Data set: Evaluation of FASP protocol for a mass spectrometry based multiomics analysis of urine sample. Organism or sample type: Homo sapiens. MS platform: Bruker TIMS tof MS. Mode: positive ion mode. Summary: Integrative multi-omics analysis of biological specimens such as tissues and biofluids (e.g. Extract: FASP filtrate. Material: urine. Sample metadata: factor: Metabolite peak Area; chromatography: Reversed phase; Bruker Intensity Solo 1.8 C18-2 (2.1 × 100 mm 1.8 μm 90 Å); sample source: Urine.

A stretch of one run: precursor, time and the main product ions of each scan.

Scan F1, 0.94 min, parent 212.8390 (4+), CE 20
40.9602 100
43.1620 22
53.3199 22
64.4845 22
66.8072 22
87.9465 22
98.6479 22
107.4418 22
110.6239 22
111.8872 22
118.4308 22
159.3313 22
178.6688 22
185.2131 22

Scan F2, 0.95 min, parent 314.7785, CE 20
40.9628 36
41.8616 7
62.9812 41
97.3272 31
108.9591 23
112.8944 52
113.4929 14
116.8928 28
153.9550 27
180.8924 76
196.8665 94
196.8747 100
240.8839 21
253.7986 28

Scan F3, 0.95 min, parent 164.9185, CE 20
62.9813 100
79.0817 19
125.1638 19
161.0381 19

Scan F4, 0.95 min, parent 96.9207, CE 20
56.8114 100
58.3763 100
58.6071 100
59.6610 100
62.9689 100
70.8966 100
78.5709 100
85.6069 100

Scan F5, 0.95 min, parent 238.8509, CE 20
58.9966 44
60.9487 49
62.9787 50
70.9257 11
72.4949 11
85.1006 21
87.1465 11
102.9695 60
112.8938 63
120.9498 13
164.9262 100
178.9923 65
180.9005 55
199.0792 26

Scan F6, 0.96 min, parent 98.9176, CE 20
40.9603 100
41.4629 12
48.1363 12
55.5368 12
67.5518 12
70.8675 12
72.4829 12
78.9475 12
79.5997 12
80.7537 12
84.0320 12
88.4809 12

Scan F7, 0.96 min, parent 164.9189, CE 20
52.8641 12
54.6362 12
62.9796 100
66.8200 12
68.9750 12
72.7320 12
80.6915 12
96.5115 12
140.0593 12
143.7269 12

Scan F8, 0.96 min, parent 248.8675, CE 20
41.4285 14
42.9858 62
55.5556 14
64.2147 14
64.4441 14
64.8333 14
69.6004 14
88.9885 46
96.9859 52
112.8943 100
132.9711 57
147.0486 74
180.8969 65
208.9167 48

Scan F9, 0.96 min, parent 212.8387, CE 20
44.0486 100
45.9140 33
142.0155 33
163.1512 33
184.8902 33
193.9883 33

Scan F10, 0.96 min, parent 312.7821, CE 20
40.9613 10
73.0286 21
81.0337 19
82.9425 26
112.8930 46
152.9774 17
162.9162 15
186.9106 18
196.8632 100
196.8742 35
198.8700 11
254.8204 12
274.8318 18
295.0154 14

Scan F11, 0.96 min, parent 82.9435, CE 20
48.4618 100
72.0473 100
76.7289 100

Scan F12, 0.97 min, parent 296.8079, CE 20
40.9604 38
40.9707 10
112.8928 44
114.8930 11
122.0809 13
164.9216 7
170.8488 10
180.8920 100
182.8873 15
183.3003 5
198.8739 12
278.0537 9
